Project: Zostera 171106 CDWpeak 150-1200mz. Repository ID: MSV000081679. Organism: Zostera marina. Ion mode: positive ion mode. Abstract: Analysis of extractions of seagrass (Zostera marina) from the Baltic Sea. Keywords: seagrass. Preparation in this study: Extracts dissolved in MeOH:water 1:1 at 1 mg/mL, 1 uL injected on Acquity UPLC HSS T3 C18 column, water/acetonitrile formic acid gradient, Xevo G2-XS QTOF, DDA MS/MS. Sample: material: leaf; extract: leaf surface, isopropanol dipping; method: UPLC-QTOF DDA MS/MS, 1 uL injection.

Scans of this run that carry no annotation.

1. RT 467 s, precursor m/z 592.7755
592.3217(999)
592.8235(671)

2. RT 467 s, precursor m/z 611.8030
570.3038(999)
225.1241(659)
570.3256(654)
588.2758(601)
570.8104(581)
587.7902(506)
587.7708(453)
513.7356(374)
565.7673(337)
566.2665(333)

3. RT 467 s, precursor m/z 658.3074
592.3312(999)
592.3075(670)
599.2985(561)
408.6886(524)
560.7374(485)
590.3365(442)
565.2580(371)
601.3009(371)
548.2951(365)
608.2828(333)

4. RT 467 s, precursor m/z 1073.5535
1073.6023(999)

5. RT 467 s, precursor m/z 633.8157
592.3280(999)
610.7892(547)
570.8080(546)
570.3049(523)
592.8060(355)
549.2943(345)
610.2840(283)
469.7339(276)
204.1105(242)
570.8376(242)

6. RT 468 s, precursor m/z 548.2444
548.2958(999)

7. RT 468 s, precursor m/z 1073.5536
1073.6042(999)

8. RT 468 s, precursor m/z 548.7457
548.2956(999)
548.7977(639)

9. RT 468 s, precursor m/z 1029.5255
1029.5764(999)

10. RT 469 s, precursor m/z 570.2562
570.3093(999)
569.3176(45)

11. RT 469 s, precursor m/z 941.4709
941.5236(999)

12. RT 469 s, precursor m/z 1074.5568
1073.6039(999)
1074.6073(654)

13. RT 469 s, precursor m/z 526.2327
526.2827(999)

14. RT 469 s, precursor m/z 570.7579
504.2637(999)
504.2814(654)
518.2812(461)
283.2641(400)
504.7657(358)
503.2695(349)
399.1831(339)

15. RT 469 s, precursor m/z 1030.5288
1029.5770(999)
1030.5801(655)

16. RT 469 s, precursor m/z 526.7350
526.2828(999)
526.7847(623)

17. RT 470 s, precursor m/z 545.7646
446.3653(999)
522.2448(986)
486.3832(813)
521.7385(715)
446.3444(701)
447.3622(701)
378.2938(631)
504.7845(512)
426.1796(312)
488.3855(309)

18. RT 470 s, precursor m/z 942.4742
941.5244(999)
942.5274(606)

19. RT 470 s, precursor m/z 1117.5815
411.2204(999)
941.5568(890)
907.5608(794)
941.4961(616)
654.4773(520)
895.4612(520)
433.2435(452)
389.1027(438)
457.2751(438)
740.9868(424)

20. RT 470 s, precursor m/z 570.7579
504.7739(999)
283.2719(777)
529.7544(465)
512.2480(402)
477.2144(391)
499.7341(375)
524.2492(365)
489.1891(344)
527.2720(333)
504.2745(317)

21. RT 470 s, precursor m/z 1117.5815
588.5045(999)
485.1378(583)
584.8388(549)
850.3006(549)
924.5446(549)
986.5692(533)
547.1288(516)
294.9884(500)
498.2219(466)
798.6602(466)

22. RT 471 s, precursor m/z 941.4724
941.5244(999)

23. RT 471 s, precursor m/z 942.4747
941.5236(999)
942.5266(598)

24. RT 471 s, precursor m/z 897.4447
897.4979(999)

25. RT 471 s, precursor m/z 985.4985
985.5496(999)

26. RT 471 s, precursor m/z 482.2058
482.2560(999)
481.2607(10)

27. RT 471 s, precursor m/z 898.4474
897.4971(999)
898.5005(587)
897.9003(5)

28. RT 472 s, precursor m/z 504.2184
424.1450(999)
422.1310(971)
383.1129(504)
422.1473(495)
274.1531(338)
424.1244(306)
426.1397(282)
425.1446(265)
423.1425(226)
424.1629(221)

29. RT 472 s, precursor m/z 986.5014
985.5526(999)
986.5595(533)

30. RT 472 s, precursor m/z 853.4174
853.4718(999)

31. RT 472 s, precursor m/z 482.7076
212.1329(999)
443.1860(921)
363.1385(788)

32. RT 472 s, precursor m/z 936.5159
225.1289(999)
853.4758(368)
854.4735(253)
869.4627(152)
226.1292(146)
853.5120(134)
177.1175(120)
869.4235(107)
269.1482(93)
221.1410(88)

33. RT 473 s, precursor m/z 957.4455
898.4897(999)
898.5214(553)
897.5106(540)
913.5092(249)
899.5270(237)
320.7774(225)
898.5526(192)
705.5075(180)
215.0574(160)
357.1451(151)

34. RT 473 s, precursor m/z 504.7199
424.1437(999)
383.1158(598)
422.1298(583)
250.2645(281)
381.1201(177)
423.1332(169)
381.1050(163)
426.1316(151)
383.1335(142)
299.1237(120)

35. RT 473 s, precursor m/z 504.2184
424.1321(999)
422.1393(497)
424.1549(438)
209.0767(434)
380.1226(336)
381.1081(237)
335.2045(218)
423.1352(199)
423.2655(184)
361.1120(174)

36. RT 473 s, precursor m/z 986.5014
853.4772(999)
781.5035(408)
328.9459(358)
339.1753(308)
175.1561(300)
548.4706(291)
542.0886(275)
966.7431(266)
271.1543(250)
698.5190(250)

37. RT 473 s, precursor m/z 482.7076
441.0692(999)
450.4157(989)
343.2827(936)
385.8040(925)
327.8359(904)
426.0587(872)
361.1697(750)
152.8860(745)
466.3908(698)
328.3244(666)

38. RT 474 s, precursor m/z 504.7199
250.2531(999)
424.1393(898)
426.1313(880)
422.1218(744)
426.1503(694)
425.1479(604)
383.1193(584)
385.1176(515)
461.3752(500)
354.0889(484)

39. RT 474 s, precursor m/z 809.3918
809.4454(999)

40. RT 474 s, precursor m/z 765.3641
765.4189(999)

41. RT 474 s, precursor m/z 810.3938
809.4452(999)
810.4490(524)

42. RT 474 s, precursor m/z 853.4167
853.4720(999)

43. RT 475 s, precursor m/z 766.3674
765.4193(999)
766.4232(512)

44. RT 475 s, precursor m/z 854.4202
853.4722(999)
854.4768(516)
854.5675(9)
853.5728(6)

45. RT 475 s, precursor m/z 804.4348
225.1291(999)
177.1127(359)
269.1524(353)
226.1306(252)
175.0958(137)
225.1150(135)
373.2249(130)
251.1472(116)
253.1565(91)
311.1701(74)

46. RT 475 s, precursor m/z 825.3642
766.4093(999)
767.4332(678)
781.3873(351)
766.4424(335)
766.3892(329)
765.3998(327)
663.0451(312)
163.0718(304)
572.4460(304)
319.0463(280)

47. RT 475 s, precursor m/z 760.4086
225.1266(999)
269.1552(454)
177.1120(449)
373.2205(154)
226.1241(143)
251.1384(110)
223.1146(109)
209.1177(106)
373.2033(92)
165.0916(80)

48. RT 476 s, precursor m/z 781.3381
722.4064(999)
723.3960(368)
721.3889(348)
233.0699(336)
388.0993(324)

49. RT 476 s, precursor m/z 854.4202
182.0367(999)
512.2091(999)
836.5979(860)
716.4979(799)
835.5625(768)
668.1873(722)
631.3032(661)
313.2025(615)
365.2757(615)
245.1137(584)

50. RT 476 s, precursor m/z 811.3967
379.1967(999)
527.7840(854)
455.3732(783)
369.7994(535)
800.7401(515)
691.3033(505)
759.4218(505)
357.1369(443)
608.1499(443)
752.5132(412)

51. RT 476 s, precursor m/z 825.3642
387.6992(999)
297.1074(819)
807.4313(819)
810.5421(779)
654.4842(719)
327.0504(700)
653.1740(660)
791.5679(660)
347.1609(640)
477.2457(619)

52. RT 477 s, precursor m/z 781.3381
763.4142(999)
553.3311(941)
691.0210(897)
184.0738(812)
723.4035(782)
203.1396(767)
741.4360(709)
278.8098(608)
723.2331(579)
728.5941(492)

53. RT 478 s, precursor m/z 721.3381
271.1549(999)
586.0140(901)
526.7830(804)
184.0663(763)
331.1780(721)
405.8406(666)
287.9114(624)
359.2958(624)

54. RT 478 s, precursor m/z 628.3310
269.1542(999)
225.1260(566)
177.1145(373)
177.1068(328)
165.0867(204)
165.0967(201)
403.2227(166)
507.3015(157)
252.1462(154)
403.2360(149)

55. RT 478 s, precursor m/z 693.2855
311.2974(999)
309.2790(242)
171.0806(208)
565.2133(184)
509.4014(167)
584.6237(157)
274.9173(140)
436.8703(140)
612.4370(140)
311.2776(130)

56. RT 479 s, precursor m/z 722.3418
161.0234(999)
526.2700(890)
437.2621(749)
265.7879(687)
280.2622(640)
380.6654(593)
683.2961(562)
683.5374(562)
547.3379(531)
622.3467(531)

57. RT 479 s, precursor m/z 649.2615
264.2632(999)
358.1466(597)
571.3098(555)
605.2792(545)
458.1173(504)
413.2462(484)
537.2114(473)
575.3433(463)
591.3433(442)
375.9525(432)

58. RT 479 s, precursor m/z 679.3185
264.2766(999)
470.7028(626)
357.1519(611)
427.2500(596)
469.0204(582)
250.2448(552)
551.0902(552)
646.4976(552)
259.1212(522)
239.2514(492)

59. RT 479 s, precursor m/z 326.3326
243.8842(999)
285.1693(828)
326.3310(616)
245.8791(363)
285.1016(326)
286.1700(154)
244.8896(147)

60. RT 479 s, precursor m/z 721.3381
575.4601(999)
377.3922(971)
308.2932(764)
678.5099(616)
290.2848(589)
633.2766(589)
368.2904(506)
390.1560(493)
619.6019(493)
382.1922(465)

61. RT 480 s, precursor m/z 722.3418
421.3834(999)
333.1680(872)
371.1740(760)
353.1052(689)
321.1978(619)
184.0766(577)
298.2868(521)
524.3602(521)
651.4448(521)
583.5624(492)

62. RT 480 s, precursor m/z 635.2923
357.1464(999)
310.3181(846)
250.2568(747)
551.8188(531)
311.3062(495)
314.9980(477)
282.2867(441)
215.1623(432)
227.2048(385)
575.7547(378)

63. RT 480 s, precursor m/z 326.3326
285.1671(999)
229.1058(155)
243.8830(135)
286.1702(113)
326.3302(61)
245.8808(54)
155.0314(42)
285.1039(25)
173.0424(22)
284.1654(20)

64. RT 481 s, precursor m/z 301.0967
273.0912(999)
217.9669(196)
245.0782(168)
219.9532(165)
219.9800(131)

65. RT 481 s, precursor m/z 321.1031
289.1222(999)
306.1245(730)
290.1269(201)
305.1190(130)
273.0923(89)
261.1289(86)
257.0960(77)
288.1146(61)
307.1242(47)
307.1367(44)

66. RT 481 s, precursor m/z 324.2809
285.1668(999)
229.1051(177)
243.8838(124)
286.1705(107)
284.1677(62)
245.8815(45)
155.0315(31)
285.1061(24)
173.0416(22)

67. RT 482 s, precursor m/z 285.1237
204.9819(999)
243.8876(439)
229.1040(375)
257.0970(278)
261.1334(269)
215.8932(269)
244.0070(216)
215.8836(168)
155.0346(163)
240.2329(135)

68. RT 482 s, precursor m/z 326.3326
285.1672(999)
243.8848(178)
229.1049(121)
286.1745(106)
245.8814(58)
155.0314(45)
285.1008(26)
244.8826(25)
326.3327(23)
173.0442(21)

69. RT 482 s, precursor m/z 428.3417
324.3259(999)
311.2950(428)
325.3300(242)
312.3021(61)
309.2820(50)
326.3335(29)

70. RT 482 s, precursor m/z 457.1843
376.1797(999)
377.1805(910)
335.1566(819)
339.3311(572)
403.1113(234)
357.1466(201)
359.0751(193)
395.1997(193)
311.3004(168)
427.1702(167)

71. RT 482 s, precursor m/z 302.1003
261.1694(999)
288.1208(709)
273.0844(311)
229.1125(243)
291.0995(216)
212.2299(208)
245.0826(189)
259.1121(189)
274.0994(189)
177.1328(180)

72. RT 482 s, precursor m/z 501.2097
422.1435(999)
360.9690(941)
422.1270(487)
423.1385(468)
446.3726(224)
218.1308(214)
379.1523(195)
484.4055(182)
277.1429(175)
363.7430(169)

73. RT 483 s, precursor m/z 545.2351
486.3925(999)
446.3555(877)
487.3942(379)
447.3596(262)
448.3529(259)
446.3392(243)
488.3916(238)
447.3763(159)
489.3962(109)
452.2370(93)

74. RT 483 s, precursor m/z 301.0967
261.1696(999)
261.1819(276)
219.9961(268)
260.2548(141)
282.0620(138)
266.8741(123)
262.1673(110)
257.1446(99)
234.1484(92)
246.1844(90)

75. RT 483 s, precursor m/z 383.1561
324.3263(999)
368.3882(908)
366.3654(294)
369.4018(148)
350.3673(143)
325.3314(141)
302.0709(126)
366.3890(111)
261.0377(100)
327.1443(89)

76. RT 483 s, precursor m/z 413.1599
396.4204(999)
352.3611(724)
371.1707(209)
378.4095(185)
297.2807(176)
352.3472(157)
373.1297(154)
395.4057(148)
373.1132(141)
283.2700(120)

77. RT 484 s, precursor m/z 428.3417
311.2945(999)
324.3256(512)
312.2989(159)
309.2792(153)
325.3307(139)

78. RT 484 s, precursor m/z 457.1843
376.1774(999)
335.1600(420)
335.1454(233)
345.0651(224)
377.1912(220)
208.0175(201)
339.3347(164)
358.1411(164)
315.9892(157)
337.3120(153)

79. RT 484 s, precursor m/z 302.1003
261.1725(999)
261.1852(532)
261.1588(483)
215.1396(451)
219.0221(416)
207.1430(341)
257.2268(341)
183.1242(318)
188.1344(300)
261.2379(293)

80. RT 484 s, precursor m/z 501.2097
422.1281(999)
380.1239(724)
419.2941(330)
441.4145(326)
422.1470(304)
464.3713(275)
419.1367(248)
236.1353(225)
379.1722(199)
380.1100(181)

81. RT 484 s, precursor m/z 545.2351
446.3539(999)
486.3832(688)
448.3573(400)
488.3977(251)
447.3573(207)
488.3821(204)
487.3956(166)
463.1548(163)
410.3712(130)
464.1472(127)

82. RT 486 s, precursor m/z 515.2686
351.1332(999)
207.1418(497)
485.3003(359)
515.2739(272)
434.2202(251)
352.1332(229)
281.2033(206)
434.1288(200)
258.1967(162)
394.1378(159)

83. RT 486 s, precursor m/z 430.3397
311.2944(999)
312.3031(139)
312.2883(39)
310.2844(22)

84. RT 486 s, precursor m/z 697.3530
311.2967(999)
637.3882(403)
349.2911(352)
543.3168(348)
391.2537(329)
312.3026(313)
299.1783(290)
357.1497(273)
184.0830(247)
311.2824(222)

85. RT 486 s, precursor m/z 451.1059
371.1615(999)
369.1508(784)
413.2592(653)
374.2558(327)
371.1804(317)
362.7365(193)
241.8867(183)
258.2155(173)
404.1885(154)
306.1778(144)

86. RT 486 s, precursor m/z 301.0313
261.1710(999)
269.1436(724)
221.9039(695)
282.2828(542)
217.8822(434)
285.2329(386)
263.1990(376)
161.0609(290)
262.2802(290)
267.1570(290)

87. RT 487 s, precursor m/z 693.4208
311.2908(999)
312.2988(336)
619.1517(331)
414.3769(274)
674.3552(253)
383.0024(248)
635.3646(243)
311.3051(240)
385.1936(227)
543.3097(222)

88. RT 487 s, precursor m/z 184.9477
155.0868(999)
161.1348(971)
161.1250(666)
167.1757(666)
170.0608(666)
173.0889(638)

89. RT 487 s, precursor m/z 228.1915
186.9808(999)
188.9736(425)
186.9540(363)
188.9926(291)
183.1143(287)
187.9815(262)
190.9887(262)
165.0193(237)
181.0966(237)
159.0915(219)

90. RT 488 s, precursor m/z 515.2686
351.1264(999)
351.1386(953)
352.1403(372)
434.1351(329)
435.1153(308)
515.2731(303)
391.7065(287)
156.9866(265)
497.2926(265)
424.4905(260)

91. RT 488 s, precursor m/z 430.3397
311.2953(999)
312.2959(181)

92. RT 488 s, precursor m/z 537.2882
439.8113(999)

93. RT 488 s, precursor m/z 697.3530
311.2954(999)
311.2839(298)
312.3151(185)
543.2879(170)
274.1451(141)
376.2688(135)
311.3160(131)
312.2981(131)
300.3092(108)
544.2988(100)

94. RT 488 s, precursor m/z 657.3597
370.8358(999)
357.1485(843)
184.0776(771)
153.0761(750)
563.1938(736)
227.1948(708)
367.0843(680)
414.7481(625)
597.3935(611)
225.1333(597)

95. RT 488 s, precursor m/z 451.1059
371.1618(999)
369.1524(871)
369.1310(432)
350.3476(333)
413.2574(256)
290.7982(222)
414.2741(216)
327.1782(210)
413.2766(202)
370.1483(172)

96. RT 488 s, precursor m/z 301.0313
219.8813(999)
259.2155(619)
261.1689(547)
213.0095(535)
261.2375(524)
217.8840(500)
218.8910(500)
258.9144(500)
222.8583(428)
261.9297(428)

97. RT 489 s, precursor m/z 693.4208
311.2962(999)
467.3160(167)
235.1741(164)
568.2758(141)
183.1169(130)
358.1537(127)
357.7637(115)
510.8202(115)
394.1041(112)
487.0440(109)

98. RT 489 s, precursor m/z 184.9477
171.0625(999)
152.0831(877)
183.0343(817)
171.1017(757)
156.0924(605)
178.1162(605)

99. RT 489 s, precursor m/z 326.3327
243.8836(999)
245.8817(464)
285.1677(164)
285.1017(149)
244.8853(118)
215.8870(75)

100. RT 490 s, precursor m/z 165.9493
165.9821(999)
165.0684(28)
166.1274(22)
166.0748(16)
165.1416(10)
166.1177(9)
166.0935(9)
165.0499(9)
165.1637(8)
165.1248(7)
